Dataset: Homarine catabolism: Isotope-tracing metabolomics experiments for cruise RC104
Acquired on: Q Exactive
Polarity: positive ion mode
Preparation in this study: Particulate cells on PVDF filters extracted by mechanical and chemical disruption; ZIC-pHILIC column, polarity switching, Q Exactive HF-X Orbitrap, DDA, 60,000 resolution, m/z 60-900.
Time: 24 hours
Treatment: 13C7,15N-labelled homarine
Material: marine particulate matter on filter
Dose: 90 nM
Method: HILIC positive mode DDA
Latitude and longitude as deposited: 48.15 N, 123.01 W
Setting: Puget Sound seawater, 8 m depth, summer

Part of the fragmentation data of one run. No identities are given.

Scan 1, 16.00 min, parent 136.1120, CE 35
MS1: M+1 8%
121.0888:2 136.1121:100

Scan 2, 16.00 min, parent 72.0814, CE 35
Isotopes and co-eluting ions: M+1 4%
55.0550:14 57.0581:4 72.0815:100

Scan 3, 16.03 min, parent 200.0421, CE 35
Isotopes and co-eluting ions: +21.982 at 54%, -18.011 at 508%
132.9657:23 134.0126:32 134.9637:35 135.9913:20 135.9998:47 150.9765:59 152.9742:23 153.0093:16 154.0106:100 159.0157:76 168.0614:14 168.9871:15 176.9518:23 177.0261:97 194.9248:39 194.9872:53

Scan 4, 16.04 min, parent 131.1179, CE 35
70.0657:13 75.0559:25 87.0922:14 92.0971:14 107.9506:13 114.0916:15 131.1180:100

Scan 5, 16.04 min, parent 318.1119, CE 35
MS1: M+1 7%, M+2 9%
72.8843:3 114.8411:3 128.0560:3 201.0072:4 202.1960:2 208.1766:2 219.0174:7 230.0331:14 248.0438:38 248.8696:2 254.0332:24 268.0492:10 270.0645:18 272.0438:18 272.0793:14 277.0858:3 278.9574:3 284.9467:2 286.0597:6 288.0753:14 289.9250:7 290.0906:68 294.9277:5 295.0656:3 295.0962:70 312.9039:4 313.1066:100 318.1122:15

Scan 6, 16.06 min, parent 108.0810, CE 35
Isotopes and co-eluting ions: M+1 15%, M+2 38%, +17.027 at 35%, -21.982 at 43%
54.9063:2 66.0999:1 79.1081:2 84.8717:2 108.0810:100

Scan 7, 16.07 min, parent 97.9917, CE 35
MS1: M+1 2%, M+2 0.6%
56.9655:100

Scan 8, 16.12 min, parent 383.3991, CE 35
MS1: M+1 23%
94.9191:28 99.9775:31 102.9462:27 177.8267:30 193.1337:35 225.1888:28 248.9473:32 255.8838:32 266.9578:100 267.9578:28 278.8282:29 282.9343:52 290.9384:43 308.9352:49

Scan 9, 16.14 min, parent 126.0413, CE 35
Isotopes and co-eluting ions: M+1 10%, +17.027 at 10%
84.9275:23 101.0254:62 102.0223:100 103.0255:50 104.0161:14 119.0360:45 120.0325:76 121.0152:63 121.0358:51

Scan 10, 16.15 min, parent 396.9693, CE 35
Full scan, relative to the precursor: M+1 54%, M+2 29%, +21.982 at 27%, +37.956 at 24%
50.9487:13 55.9579:13 72.0220:13 80.0875:14 192.9895:40 200.1252:14 211.0002:22 215.7638:32 215.7765:100 216.0056:44 234.0154:23 280.9014:20 282.1292:15 289.0558:15 294.7473:19 301.9985:20 326.8865:29

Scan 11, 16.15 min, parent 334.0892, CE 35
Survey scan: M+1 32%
55.0041:4 64.0494:4 71.8938:4 164.0048:5 164.9309:6 226.1485:4 232.1371:5 235.0546:5 256.7753:5 286.0411:9 288.0574:100 304.0526:6 306.0678:74 311.0734:14 327.3596:5 329.0842:7

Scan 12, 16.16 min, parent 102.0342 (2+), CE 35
56.9655:49 58.0659:11 59.0611:4 59.9615:3 60.9584:100 67.5106:18 70.0132:7 70.6033:3 72.0813:5 74.0607:17 74.0971:25 76.5157:13 78.9687:4 79.0184:56 88.0237:45 90.5263:12 97.0081:17 97.6720:4 99.5314:7 110.5398:3 120.0239:4 125.4489:3 127.3981:4 142.9994:3 150.2755:3 150.6051:3 166.6007:3 171.6309:4

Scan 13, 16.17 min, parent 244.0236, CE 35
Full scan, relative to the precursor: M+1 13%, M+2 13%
78.9294:6 97.9620:6 100.0247:44 118.0352:24 132.9658:6 135.8365:6 135.9593:5 162.7984:6 163.0148:6 179.9810:49 195.0418:8 197.9918:100 202.9967:18 215.9561:15 218.0464:10 218.0591:28 221.0076:22 226.1801:18 233.9670:23 238.9727:20

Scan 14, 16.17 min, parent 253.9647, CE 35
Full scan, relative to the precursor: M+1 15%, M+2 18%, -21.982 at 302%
86.8789:3 96.0720:3 103.8581:3 161.8106:3 162.1141:3 198.8471:4 212.9382:99 230.9486:100 248.9467:31 253.9645:19

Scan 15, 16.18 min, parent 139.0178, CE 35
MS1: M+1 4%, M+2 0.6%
56.9655:100 67.9192:6 73.0962:6 86.9971:6 97.9917:21 116.0019:10 134.0127:9

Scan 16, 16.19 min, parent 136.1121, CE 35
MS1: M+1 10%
121.0889:1 136.1121:100

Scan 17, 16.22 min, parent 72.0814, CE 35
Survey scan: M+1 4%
55.0550:15 57.0581:5 72.0815:100

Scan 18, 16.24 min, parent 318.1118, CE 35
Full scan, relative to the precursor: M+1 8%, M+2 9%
78.9322:2 130.1179:2 146.0661:4 181.8917:3 191.0894:3 201.0067:9 206.9337:4 219.0173:10 230.0335:11 248.0437:47 254.0326:31 254.0710:3 257.3069:2 268.0486:7 270.0645:20 272.0430:14 272.0801:23 277.0870:3 286.0591:4 288.0744:16 289.9237:3 290.0903:75 295.0957:80 312.9040:3 312.9388:3 313.1064:100 318.1117:20

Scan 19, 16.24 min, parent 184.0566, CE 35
59.0505:5 72.0815:7 86.0969:19 98.0969:5 100.0248:7 114.8464:6 117.0511:32 118.0350:32 119.9875:16 119.9951:6 124.9998:5 135.0615:34 136.0456:24 136.9963:32 137.9710:6 137.9975:100 143.0302:19 143.0484:7 155.0069:31 155.9816:9 156.0078:96 160.0121:6 161.0133:41 161.0405:50 161.0587:10 178.0228:10 179.0236:39 179.0511:24

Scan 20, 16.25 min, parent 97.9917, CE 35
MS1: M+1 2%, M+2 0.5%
56.9655:100

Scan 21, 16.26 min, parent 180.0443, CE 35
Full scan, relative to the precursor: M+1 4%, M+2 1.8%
56.9655:59 80.0888:2 97.9918:34 116.0022:66 119.0624:2 134.0125:100 134.9988:7 136.0421:2 139.0178:4 147.1498:2 152.0229:24 153.0092:7 156.9809:6 157.0284:9 158.0148:4 163.9762:2 174.9844:2 174.9916:13 175.0387:2 176.0254:3

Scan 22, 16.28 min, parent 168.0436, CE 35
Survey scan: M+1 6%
84.0119:8 86.9819:2 100.0249:5 101.0254:3 102.0222:77 118.0354:2 120.0326:65 121.0152:3 122.0118:30 125.0382:6 127.0176:4 140.0038:3 140.0220:15 143.0485:5 144.0317:3 145.0277:100 145.8644:2 163.0200:9 163.0381:32 168.0436:12

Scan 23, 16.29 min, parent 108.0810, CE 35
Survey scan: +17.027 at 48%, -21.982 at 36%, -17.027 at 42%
54.8090:2 64.3872:2 69.6224:2 75.7318:3 108.0811:100

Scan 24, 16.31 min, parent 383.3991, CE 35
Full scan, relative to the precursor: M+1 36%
66.9073:12 144.0757:10 168.1818:10 216.2035:100 248.9485:15 266.9575:34 290.9242:19 308.9346:18

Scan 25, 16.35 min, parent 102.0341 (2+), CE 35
56.9655:45 57.3969:3 58.0658:11 58.3639:4 59.0611:5 60.3661:4 60.9584:100 61.9915:3 67.5106:19 70.0133:4 74.0607:16 74.0971:30 75.5447:3 76.5156:11 79.0185:60 88.0237:42 90.5262:10 97.0080:22 99.5315:4 120.0238:4 123.6199:3 153.8783:4 186.1689:4

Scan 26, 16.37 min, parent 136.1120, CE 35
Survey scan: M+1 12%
121.0888:2 136.1120:100

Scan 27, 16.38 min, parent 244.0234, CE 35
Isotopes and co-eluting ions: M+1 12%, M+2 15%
93.0703:6 100.0247:28 118.0350:17 128.9538:6 152.8792:5 179.9813:36 197.9919:100 202.9973:16 221.0077:19 226.1801:16 233.9671:9 238.9341:11 238.9722:17

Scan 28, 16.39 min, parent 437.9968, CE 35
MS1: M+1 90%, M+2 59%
52.0382:26 56.0648:30 89.0602:42 97.1308:32 100.0843:29 239.1482:38 274.9599:100 274.9936:27 409.4525:34 435.7551:32

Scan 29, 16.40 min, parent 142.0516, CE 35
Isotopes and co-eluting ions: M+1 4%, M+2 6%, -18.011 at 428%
94.9046:16 96.0529:24 101.0255:19 110.1107:14 119.0359:24 136.9965:100

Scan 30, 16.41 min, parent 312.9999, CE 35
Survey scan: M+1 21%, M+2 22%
91.0548:100 124.9779:11 134.9989:19 149.0235:35 151.9670:10 153.0094:36 158.0151:50 170.8985:10 176.0252:54 181.0307:20 199.0417:20 226.9384:12 282.9352:11 286.9064:37 289.9400:32 304.9170:49 307.9372:16

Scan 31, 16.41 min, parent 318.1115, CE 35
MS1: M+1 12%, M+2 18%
53.9190:2 81.8712:2 90.9067:2 128.0557:4 146.0659:3 201.0070:5 216.0172:3 216.8565:10 216.8692:4 219.0172:11 230.0328:12 234.0272:3 248.0435:46 254.0329:20 268.0483:9 270.0641:21 272.0435:12 272.0798:19 285.2823:2 286.0593:6 288.0749:16 289.9237:5 290.0903:77 293.0797:3 295.0957:70 313.1064:100 318.1115:14

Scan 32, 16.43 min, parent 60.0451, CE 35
60.0452:100 60.0582:32 60.0645:96

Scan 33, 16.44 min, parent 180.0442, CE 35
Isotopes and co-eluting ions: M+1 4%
56.9656:51 97.9918:29 104.8583:2 116.0022:60 134.0125:100 134.9990:9 139.0179:3 152.0230:23 153.0095:12 156.9808:6 157.0283:14 174.9916:9

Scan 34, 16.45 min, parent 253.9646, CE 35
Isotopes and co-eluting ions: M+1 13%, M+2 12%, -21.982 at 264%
69.9244:2 75.0784:3 79.0385:3 79.0923:3 81.0113:3 148.8863:3 174.7976:3 212.9382:92 215.0444:19 215.0576:9 230.9486:100 248.9465:31 253.9643:18

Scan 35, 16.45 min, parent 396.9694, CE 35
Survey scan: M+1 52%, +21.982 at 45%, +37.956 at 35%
54.0694:10 101.9757:10 186.2189:11 192.9898:38 211.0002:17 214.8753:37 214.8884:100 216.0051:20 219.0053:11 234.0152:22 304.9041:12 307.9521:13 326.8864:23 351.8608:13 370.8749:16 387.7502:13

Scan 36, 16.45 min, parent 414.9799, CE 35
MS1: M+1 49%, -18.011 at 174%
105.9356:24 107.0612:22 108.0720:24 119.0858:100 181.9504:24 214.0572:24 226.9640:25 251.9809:38 264.8155:22 266.9977:28 309.0561:24

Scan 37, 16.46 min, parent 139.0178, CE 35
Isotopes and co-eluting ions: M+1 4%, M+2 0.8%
56.9656:100 66.9334:7 93.8712:7 95.1077:6 97.9916:19 116.0021:14 134.0127:12 136.1619:7

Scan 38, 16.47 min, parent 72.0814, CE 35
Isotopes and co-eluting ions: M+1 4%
55.0550:14 56.0502:1 57.0581:5 72.0815:100

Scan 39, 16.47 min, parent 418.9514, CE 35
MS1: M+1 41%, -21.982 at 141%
78.9286:78 90.9573:85 106.9580:77 112.0383:77 127.9251:72 156.0483:85 190.9233:91 225.2493:90 360.9947:91 384.4137:83 387.7527:88 400.4868:100 417.0344:90

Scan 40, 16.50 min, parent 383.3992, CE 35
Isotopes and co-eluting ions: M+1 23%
51.0361:27 58.9177:27 61.9842:26 71.9963:33 123.1284:32 193.1338:36 246.9158:41 266.9573:100 276.1503:29 282.9346:41 290.9233:60

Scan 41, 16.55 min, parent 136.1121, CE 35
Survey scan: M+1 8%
121.0887:2 136.1120:100

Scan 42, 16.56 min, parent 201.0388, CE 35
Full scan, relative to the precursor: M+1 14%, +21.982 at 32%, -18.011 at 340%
78.9738:12 79.0196:12 107.9009:12 134.9994:13 136.9587:37 136.9964:58 154.9695:85 154.9982:41 155.0066:51 160.0127:50 170.1847:12 172.9803:14 174.9566:12 176.0258:15 178.0055:13 178.0143:25 178.0231:100

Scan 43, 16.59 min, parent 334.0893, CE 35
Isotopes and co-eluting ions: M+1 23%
56.9656:4 61.9475:4 75.9798:4 117.0313:4 183.0389:4 207.8012:4 216.9835:10 235.9910:5 270.0478:8 286.0426:11 288.0573:100 304.0528:5 306.0680:74 311.0734:18 328.9030:6 329.0836:9

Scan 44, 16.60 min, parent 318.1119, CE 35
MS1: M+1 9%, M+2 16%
65.9789:2 67.0456:2 78.9465:2 128.0557:5 198.2429:2 201.0066:9 213.0182:3 219.0171:11 224.9443:3 230.0333:15 248.0437:50 254.0329:30 268.0491:11 270.0646:22 272.0439:15 272.0794:17 277.0864:2 283.9373:3 286.0591:5 288.0754:18 289.9244:4 290.0904:82 293.0789:3 294.9267:3 295.0959:76 313.0858:5 313.1065:100 318.1113:17

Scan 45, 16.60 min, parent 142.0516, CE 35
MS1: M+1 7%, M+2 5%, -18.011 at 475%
78.9312:14 79.0359:14 84.8763:14 96.0529:34 96.0811:16 106.9490:14 136.9962:100

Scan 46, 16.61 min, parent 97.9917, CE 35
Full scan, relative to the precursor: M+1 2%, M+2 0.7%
56.9656:100

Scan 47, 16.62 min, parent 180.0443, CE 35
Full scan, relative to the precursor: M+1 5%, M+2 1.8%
56.9655:60 57.0706:3 74.9760:2 90.9149:3 97.9917:31 116.0021:67 134.0125:100 134.9989:8 139.0177:6 141.8994:2 152.0230:23 153.0095:7 156.9808:5 157.0286:13 166.9754:2 174.9918:10 175.0387:2 176.0260:5

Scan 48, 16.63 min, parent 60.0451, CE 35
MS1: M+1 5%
60.0452:100 60.0582:30 60.0645:90

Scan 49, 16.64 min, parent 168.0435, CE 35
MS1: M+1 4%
50.8972:2 84.0118:8 101.0253:3 102.0223:87 104.0015:4 119.0359:2 120.0326:62 121.0147:2 122.0119:29 125.0379:7 134.1741:2 139.8344:2 140.0039:7 140.0221:16 143.0483:6 145.0277:100 145.0828:3 150.0552:3 156.0169:2 158.8173:2 163.0201:12 163.0381:33 168.0436:13

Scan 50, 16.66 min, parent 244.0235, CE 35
69.0704:10 100.0247:36 115.8385:8 118.0348:21 156.9498:9 179.9810:28 197.9917:100 208.1694:9 215.9553:12 217.8099:8 221.0082:15 226.1801:17 233.9670:12 238.9343:16 238.9725:16

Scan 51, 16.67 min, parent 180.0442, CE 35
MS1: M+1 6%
116.9886:4 134.9989:86 153.0094:100 158.0149:36 176.0254:56
